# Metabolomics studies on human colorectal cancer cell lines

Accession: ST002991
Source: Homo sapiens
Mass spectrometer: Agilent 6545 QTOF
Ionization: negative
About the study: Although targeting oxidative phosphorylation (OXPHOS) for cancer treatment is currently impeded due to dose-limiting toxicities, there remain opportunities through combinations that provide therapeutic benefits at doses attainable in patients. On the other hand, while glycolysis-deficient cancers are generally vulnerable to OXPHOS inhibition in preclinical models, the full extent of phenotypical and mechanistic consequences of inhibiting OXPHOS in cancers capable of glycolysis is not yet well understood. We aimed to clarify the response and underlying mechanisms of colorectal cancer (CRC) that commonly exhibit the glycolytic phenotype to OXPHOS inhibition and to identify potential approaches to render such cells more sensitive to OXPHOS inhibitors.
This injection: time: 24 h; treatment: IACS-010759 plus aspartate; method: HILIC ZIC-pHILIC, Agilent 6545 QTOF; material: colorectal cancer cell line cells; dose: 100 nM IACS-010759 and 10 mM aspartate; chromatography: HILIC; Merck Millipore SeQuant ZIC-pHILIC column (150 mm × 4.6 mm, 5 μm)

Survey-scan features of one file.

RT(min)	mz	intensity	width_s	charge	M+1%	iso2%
15.86	368.044	3.5e3	16	-	-	-
15.86	247.448	2.2e3	8	-	-	-
15.87	290.069	4.0e3	21	-	-	-
15.87	269.014	2.0e3	26	-	-	-
15.88	222.065	4.9e3	19	-	-	-
15.88	211.949	3.8e3	5	-	-	-
15.89	120.053	4.6e3	16	-	-	-
15.89	364.910	3.4e3	45	-	-	-
15.89	270.898	2.9e3	39	-	-	-
15.89	285.045	2.6e3	16	-	-	-
15.89	136.863	2.3e3	28	-	-	-
15.90	233.942	4.9e3	41	-	-	-
15.90	366.907	2.1e3	25	-	-	-
15.91	394.997	3.4e3	68	-	-	-
15.91	224.066	2.3e3	11	-	-	-
15.91	383.175	2.2e3	19	-	-	-
15.91	92.026	2.1e3	12	-	-	-
15.91	259.929	1.9e3	7	-	-	-
15.91	335.901	1.8e3	78	-	-	-
15.92	214.914	4.7e3	53	-	-	-
15.92	494.992	2.1e3	13	-	-	-
15.94	217.066	5.9e3	19	-	-	-
15.95	219.045	4.8e3	20	-	-	-
15.95	213.087	2.5e3	27	-	-	-
15.95	219.066	2.5e3	44	-	-	-
15.95	181.029	1.9e3	3	-	-	-
15.95	477.729	1.9e3	18	-	-	-
15.96	234.923	8.4e3	52	-	-	-
15.96	222.083	2.8e3	18	-	-	-
15.96	603.985	2.5e3	7	-	-	-
15.96	111.001	2.5e3	48	-	-	-
15.99	289.929	2.1e3	10	-	-	-
16.00	310.922	3.6e3	5	-	-	-
16.00	211.949	2.4e3	8	-	-	-
16.00	238.997	2.0e3	23	-	-	-
16.00	288.996	2.0e3	9	-	-	-
16.01	174.955	5.3e3	4	-	-	-
16.01	181.071	4.7e3	24	-	-	-
16.01	168.044	2.0e3	25	-	-	-
16.03	684.080	3.4e3	20	-	-	-
16.03	157.043	1.9e3	7	-	-	-
16.04	540.077	7.1e3	13	-	-	-
16.04	234.941	4.0e3	5	-	-	-
16.04	724.072	2.5e3	19	-	-	-
16.05	196.903	3.9e3	49	-	-	-
16.06	562.033	3.5e3	18	-	-	-
16.06	186.088	2.4e3	20	-	-	-
16.06	138.941	2.0e3	31	-	-	-
16.08	408.070	1.9e3	16	-	-	-
16.09	163.988	1.9e3	109	-	-	-
16.10	165.056	4.6e3	18	-	-	-
16.10	131.007	2.1e3	53	-	-	-
16.12	131.035	4.2e3	22	-	-	-
16.13	87.045	8.6e3	20	-	-	-
16.13	87.057	4.1e3	20	-	-	-
16.14	181.088	2.7e3	24	-	-	-
16.14	233.039	2.0e3	16	-	-	-
16.15	233.942	4.1e3	15	-	-	-
16.15	238.978	3.6e3	115	-	-	-
16.15	181.045	2.4e3	16	-	-	-
16.16	310.922	4.9e3	15	-	-	-
16.16	235.953	4.2e3	30	-	-	-
16.17	95.993	6.8e3	537	-	-	-
16.17	181.028	4.5e3	20	-	-	-
16.17	157.037	3.0e3	16	-	-	-
16.17	294.900	2.8e3	26	-	-	-
16.17	259.920	2.0e3	3	-	-	-
16.18	292.910	6.2e3	23	1	28	-
16.18	314.930	2.6e3	21	-	-	-
16.18	274.880	2.2e3	29	-	-	-
16.19	313.951	7.4e3	18	-	-	-
16.19	235.007	2.8e3	57	-	-	-
16.19	370.867	2.5e3	22	-	-	-
16.19	132.938	1.8e3	34	-	-	-
16.21	391.906	3.6e3	15	-	-	-
16.21	326.036	2.7e3	7	-	-	-
16.21	137.937	2.6e3	19	-	-	-
16.21	336.919	2.4e3	14	-	-	-
16.21	391.929	1.9e3	11	-	-	-
16.22	157.050	2.3e3	25	-	-	-
16.22	295.918	2.1e3	15	-	-	-
16.22	192.989	2.0e3	17	-	-	-
16.23	155.947	7.8e3	20	-	-	-
16.23	293.890	3.6e3	18	-	-	-
16.23	326.031	3.2e3	62	-	-	-
16.24	318.116	4.3e3	13	-	-	-
16.24	444.995	2.5e3	12	-	-	-
16.25	135.030	1.9e3	7	-	-	-
16.26	234.940	3.1e3	11	-	-	-
16.26	315.929	2.2e3	17	-	-	-
16.27	156.946	5.3e3	14	-	-	-
16.27	326.052	2.2e3	7	-	-	-
16.27	197.022	2.1e3	18	-	-	-
16.27	311.901	2.0e3	23	-	-	-
16.27	188.956	1.9e3	22	-	-	-
16.28	318.095	8.5e3	21	-	-	-
16.28	155.962	3.7e3	20	-	-	-
16.30	331.000	2.4e3	41	-	-	-
16.31	339.924	3.3e3	63	-	-	-
16.31	239.158	3.2e3	47	-	-	-
16.31	111.002	2.0e3	15	-	-	-
16.32	370.016	2.4e3	11	-	-	-
16.32	256.094	2.3e3	20	-	-	-
16.32	154.054	2.0e3	15	-	-	-
16.33	140.033	2.9e3	18	-	-	-
16.33	257.923	2.4e3	5	-	-	-
16.33	221.012	2.0e3	43	-	-	-
16.33	260.920	1.9e3	22	-	-	-
16.33	216.036	1.9e3	41	-	-	-
16.34	337.925	6.4e3	65	-	-	-
16.34	120.054	6.2e3	46	-	-	-
16.34	294.015	3.5e3	17	-	-	-
16.34	259.110	3.3e3	15	-	-	-
16.34	78.978	2.4e3	13	-	-	-
16.34	242.979	2.0e3	37	-	-	-
16.35	298.988	2.9e3	17	-	-	-
16.35	196.029	2.8e3	24	-	-	-
16.35	379.931	1.9e3	114	-	-	-
16.36	217.030	7.6e3	28	1	11	-
16.36	339.902	5.9e3	73	-	-	-
16.36	234.922	4.3e3	7	-	-	-
16.37	369.993	5.0e3	14	-	-	-
16.37	122.983	2.6e3	42	-	-	-
16.37	257.930	2.1e3	7	-	-	-
16.39	60.010	3.8e3	43	-	-	-
16.40	351.982	3.0e3	12	-	-	-
16.40	603.985	2.5e3	7	-	-	-
16.40	245.917	2.3e3	60	-	-	-
16.41	293.016	5.9e3	11	-	-	-
16.41	259.090	5.7e3	11	-	-	-
16.41	325.204	2.6e3	36	-	-	-
16.41	148.991	2.3e3	34	-	-	-
16.41	247.453	2.2e3	3	-	-	-
16.42	121.043	6.9e3	22	-	-	-
16.42	147.029	4.9e3	64	-	-	-
16.42	166.070	2.3e3	39	-	-	-
16.43	326.038	2.9e3	3	-	-	-
16.44	131.047	4.2e3	32	-	-	-
16.44	418.097	3.0e3	47	-	-	-
16.44	131.060	2.3e3	14	-	-	-
16.44	87.009	2.0e3	55	-	-	-
16.45	233.038	2.6e3	27	-	-	-
16.45	491.077	2.0e3	24	-	-	-
16.47	339.198	3.0e3	39	-	-	-
16.47	116.929	2.1e3	39	-	-	-
16.47	241.964	2.0e3	49	-	-	-
16.48	299.137	5.8e3	30	-	-	-
16.48	353.078	5.0e3	47	-	-	-
16.48	233.020	4.8e3	55	-	-	-
16.48	411.088	3.4e3	43	-	-	-
16.48	189.034	3.1e3	26	-	-	-
16.48	311.188	2.8e3	43	-	-	-
16.48	353.100	2.7e3	46	-	-	-
16.48	196.051	1.9e3	11	-	-	-
16.49	267.159	2.9e3	47	-	-	-
16.49	297.152	2.1e3	43	-	-	-
16.49	259.920	2.0e3	20	-	-	-
16.50	302.098	5.0e3	11	-	-	-
16.51	325.183	4.9e3	42	-	-	-
16.51	210.088	4.1e3	20	-	-	-
16.51	282.033	2.5e3	31	-	-	-
16.51	238.127	2.5e3	49	-	-	-
16.52	333.070	3.8e3	17	-	-	-
16.52	366.040	2.5e3	16	-	-	-
16.52	302.119	2.4e3	14	-	-	-
16.53	321.107	3.3e3	12	-	-	-
16.53	141.068	2.9e3	19	-	-	-
16.53	529.043	2.4e3	18	-	-	-
16.53	242.099	2.4e3	19	-	-	-
16.53	351.043	2.0e3	26	-	-	-
16.53	288.995	2.0e3	24	-	-	-
16.54	333.050	7.5e3	22	-	-	-
16.54	681.103	2.0e3	19	-	-	-
16.54	238.079	1.8e3	14	-	-	-
16.56	144.065	5.0e3	19	-	-	-
16.56	144.046	4.6e3	51	-	-	-
16.56	344.036	3.5e3	22	-	-	-
16.56	986.182	3.3e3	14	-	-	-
16.56	216.098	2.3e3	21	-	-	-
16.56	366.012	2.2e3	22	-	-	-
16.56	673.093	2.0e3	18	-	-	-
16.56	310.122	1.9e3	12	-	-	-
16.56	303.542	1.8e3	14	-	-	-
16.57	254.077	6.6e3	20	-	-	-
16.57	170.998	5.6e3	22	-	-	-
16.57	177.034	5.4e3	17	-	-	-
16.57	189.076	4.6e3	20	-	-	-
16.57	254.097	4.1e3	20	-	-	-
16.57	205.052	2.7e3	49	-	-	-
16.57	695.077	2.6e3	16	-	-	-
16.57	488.025	2.3e3	17	-	-	-
16.57	329.118	2.2e3	34	-	-	-
16.58	305.063	6.3e3	16	-	-	-
16.58	372.021	5.3e3	27	-	-	-
16.58	329.088	4.0e3	32	-	-	-
16.58	170.046	3.0e3	16	-	-	-
16.58	1008.165	3.0e3	14	-	-	-
16.58	368.107	2.8e3	26	-	-	-
16.58	187.071	2.3e3	11	-	-	-
16.58	444.019	2.1e3	17	-	-	-
16.58	436.085	2.0e3	25	-	-	-
16.58	116.035	1.9e3	15	-	-	-
16.59	260.108	3.1e3	19	-	-	-
16.59	99.069	2.9e3	11	-	-	-
16.59	153.067	2.8e3	23	-	-	-
16.59	210.106	2.3e3	18	-	-	-
16.59	410.048	2.2e3	20	-	-	-
16.60	283.029	8.5e3	43	-	-	-
16.60	350.060	6.2e3	27	-	-	-
16.60	361.028	5.2e3	26	-	-	-
16.60	311.168	4.9e3	39	-	-	-
16.60	243.061	4.8e3	15	-	-	-
16.60	366.107	4.6e3	22	-	-	-
16.60	228.117	4.5e3	16	-	-	-
16.60	283.048	4.4e3	46	-	-	-
16.60	155.083	3.2e3	19	-	-	-
16.60	1030.147	3.2e3	17	-	-	-
16.60	223.170	3.1e3	38	-	-	-
16.60	243.081	3.0e3	11	-	-	-
16.60	238.129	2.5e3	7	-	-	-
16.60	95.953	2.3e3	12	-	-	-
16.61	260.088	6.2e3	20	-	-	-
16.61	416.087	5.5e3	49	-	-	-
16.61	417.187	4.9e3	27	1	27	-
16.61	99.057	4.9e3	20	-	-	-
16.61	701.085	4.5e3	20	-	-	-
16.61	964.202	3.6e3	11	-	-	-
16.61	262.086	3.5e3	19	-	-	-
16.61	152.535	2.2e3	9	-	-	-
16.61	199.072	2.1e3	18	-	-	-
16.62	143.060	7.4e3	19	-	-	-
16.62	288.085	5.4e3	19	-	-	-
16.62	160.007	5.3e3	18	-	-	-
16.62	232.065	3.4e3	15	-	-	-
16.62	184.109	3.1e3	14	-	-	-
16.62	373.081	2.4e3	59	-	-	-
16.62	310.076	2.2e3	18	-	-	-
16.63	321.087	7.7e3	20	-	-	-
16.63	177.050	3.2e3	16	-	-	-
16.63	197.057	3.2e3	22	-	-	-
16.63	360.009	2.9e3	25	-	-	-
16.63	205.070	2.8e3	30	-	-	-
16.63	372.043	2.8e3	29	-	-	-
16.63	160.023	2.7e3	20	-	-	-
16.63	438.982	2.6e3	22	-	-	-
16.63	344.999	2.3e3	41	-	-	-
16.63	723.065	2.2e3	21	-	-	-
16.63	481.107	2.1e3	19	-	-	-
16.63	615.159	2.0e3	14	-	-	-
16.65	305.043	8.0e3	16	-	-	-
16.65	228.098	7.6e3	20	-	-	-
16.65	185.056	2.4e3	19	-	-	-
16.65	336.919	2.0e3	37	-	-	-
16.65	112.040	2.0e3	16	-	-	-
16.66	204.052	3.0e3	15	-	-	-
16.66	162.049	2.9e3	28	-	-	-
16.66	265.018	1.9e3	23	-	-	-
16.66	155.097	1.9e3	14	-	-	-
16.66	360.032	1.9e3	18	-	-	-
16.67	99.045	3.2e3	23	-	-	-
16.67	198.088	3.1e3	18	-	-	-
16.67	416.110	3.0e3	39	-	-	-
16.67	257.924	2.7e3	11	-	-	-
16.67	204.069	1.9e3	11	-	-	-
16.67	295.092	1.9e3	19	-	-	-
16.68	367.126	7.4e3	3	-	-	-
16.69	273.111	3.1e3	9	-	-	-
16.69	489.140	1.9e3	14	-	-	-
16.69	95.952	1.9e3	4	-	-	-
16.69	391.092	1.9e3	114	-	-	-
16.70	242.071	6.6e3	37	-	-	-
16.70	382.100	4.0e3	15	-	-	-
16.70	281.002	2.7e3	102	-	-	-
16.70	234.924	2.1e3	19	-	-	-
16.70	197.975	1.9e3	166	-	-	-
16.72	138.019	1.9e3	8	-	-	-
16.74	175.060	3.5e3	52	-	-	-
16.74	293.176	3.3e3	21	-	-	-
16.74	130.077	2.1e3	15	-	-	-
16.75	175.025	5.9e3	18	-	-	-
16.75	189.034	3.2e3	28	-	-	-
16.75	417.210	2.6e3	9	-	-	-
16.75	233.038	2.3e3	18	-	-	-
16.76	115.004	4.5e3	18	-	-	-
16.76	156.947	3.2e3	22	-	-	-
16.76	468.127	2.5e3	16	-	-	-
16.77	101.037	4.0e3	56	-	-	-
16.77	359.118	3.4e3	22	-	-	-
16.77	326.037	3.3e3	16	-	-	-
16.77	111.001	2.9e3	37	-	-	-
16.77	239.021	2.1e3	49	-	-	-
16.77	118.980	2.1e3	16	-	-	-
16.78	89.037	8.6e3	42	-	-	-
16.78	71.025	7.8e3	28	-	-	-
16.78	113.037	6.9e3	39	-	-	-
16.78	175.042	4.2e3	32	-	-	-
16.78	130.062	3.3e3	27	-	-	-
16.78	154.061	2.8e3	7	-	-	-
16.78	204.055	2.7e3	7	-	-	-
16.78	511.122	2.7e3	13	-	-	-
16.78	60.019	2.7e3	40	-	-	-
16.78	180.952	2.3e3	8	-	-	-
16.78	359.140	2.0e3	15	-	-	-
16.78	114.027	2.0e3	3	-	-	-
16.79	310.125	2.2e3	14	-	-	-
16.79	242.980	1.9e3	35	-	-	-
16.80	560.898	7.3e3	3	-	-	-
16.80	110.985	2.3e3	20	-	-	-
16.80	169.098	2.2e3	16	-	-	-
16.80	533.103	2.0e3	11	-	-	-
16.80	139.984	1.9e3	22	-	-	-
16.81	298.989	2.3e3	21	-	-	-
16.81	344.999	2.0e3	16	-	-	-
16.83	101.025	7.1e3	54	-	-	-
16.83	122.986	6.8e3	24	-	-	-
16.83	122.907	4.2e3	22	-	-	-
16.83	115.017	2.8e3	18	-	-	-
16.84	129.037	2.9e3	5	-	-	-
16.85	167.040	3.4e3	6	-	-	-
16.86	85.030	6.0e3	32	-	-	-
16.86	60.994	3.2e3	20	-	-	-
16.86	85.041	2.8e3	57	-	-	-
16.86	180.952	2.2e3	11	-	-	-
16.87	152.012	2.4e3	18	-	-	-
16.87	397.987	1.8e3	19	-	-	-
16.88	320.021	3.5e3	5	-	-	-
16.88	123.993	3.1e3	22	-	-	-
16.89	244.077	4.8e3	22	-	-	-
16.89	122.999	3.1e3	8	-	-	-
16.89	131.035	2.4e3	30	-	-	-
16.89	122.921	2.0e3	24	-	-	-
16.89	351.091	2.0e3	6	-	-	-
16.90	257.926	2.0e3	11	-	-	-
16.92	182.074	5.5e3	20	-	-	-
16.93	603.984	2.1e3	18	-	-	-
16.94	129.019	2.9e3	26	-	-	-
16.96	143.034	1.9e3	7	-	-	-
16.97	129.053	3.9e3	19	-	-	-
16.97	191.056	3.3e3	24	-	-	-
16.97	288.093	2.8e3	19	-	-	-
16.97	418.099	2.1e3	7	-	-	-
16.98	288.075	5.7e3	26	-	-	-
16.98	239.158	3.2e3	55	-	-	-
16.99	1067.044	3.0e3	16	1	33	-
16.99	520.129	1.9e3	6	-	-	-
17.01	367.126	6.5e3	11	-	-	-
17.01	315.100	4.1e3	15	-	-	-
17.01	193.052	2.3e3	26	-	-	-
17.02	315.080	6.9e3	14	-	-	-
17.02	337.083	2.4e3	16	-	-	-
17.02	171.002	2.2e3	4	-	-	-
17.02	329.091	2.1e3	8	-	-	-
17.03	337.062	4.0e3	14	-	-	-
17.03	292.113	2.9e3	11	-	-	-
17.03	208.020	2.1e3	20	-	-	-
17.05	109.041	6.5e3	24	-	-	-
17.05	168.044	5.9e3	23	1	15	-
17.05	336.078	4.9e3	16	-	-	-
17.05	193.035	3.5e3	28	-	-	-
17.05	358.060	3.0e3	11	-	-	-
17.05	359.065	2.7e3	16	-	-	-
17.06	291.152	2.8e3	20	-	-	-
17.06	100.041	2.1e3	20	-	-	-
17.06	276.063	1.9e3	15	-	-	-
17.07	108.026	6.0e3	25	-	-	-
17.07	337.067	3.8e3	5	-	-	-
17.08	314.115	7.1e3	15	-	-	-
17.08	313.133	6.8e3	10	-	-	-
17.08	359.044	4.4e3	16	-	-	-
17.08	504.127	3.1e3	12	-	-	-
17.08	358.063	2.6e3	6	-	-	-
17.08	527.099	2.4e3	13	-	-	-
17.08	130.065	2.3e3	16	-	-	-
17.08	292.132	1.8e3	14	-	-	-
17.10	130.051	5.5e3	14	-	-	-
17.10	336.099	2.9e3	11	-	-	-
17.11	319.047	5.9e3	23	-	-	-
17.11	286.060	2.0e3	14	-	-	-
17.11	80.966	2.0e3	34	-	-	-
17.12	242.070	2.7e3	14	-	-	-
17.12	86.025	2.6e3	25	-	-	-
17.12	321.026	1.9e3	28	-	-	-
17.13	146.025	5.1e3	13	-	-	-
17.13	291.130	5.0e3	18	-	-	-
17.13	352.097	2.9e3	55	-	-	-
17.13	357.076	2.2e3	18	-	-	-
17.14	315.024	2.4e3	11	-	-	-
17.15	257.928	1.8e3	6	-	-	-
17.16	293.041	3.7e3	10	-	-	-
17.16	293.060	2.8e3	16	-	-	-
17.16	315.043	2.0e3	10	-	-	-
17.18	84.046	3.6e3	17	-	-	-
17.18	143.035	2.0e3	5	-	-	-
17.19	417.094	6.6e3	16	-	-	-
17.19	270.076	5.6e3	15	-	-	-
17.20	101.072	7.2e3	24	-	-	-
17.20	101.084	3.7e3	25	-	-	-
17.20	444.994	2.6e3	9	-	-	-
17.21	167.060	7.1e3	22	-	-	-
17.21	109.054	3.1e3	24	-	-	-
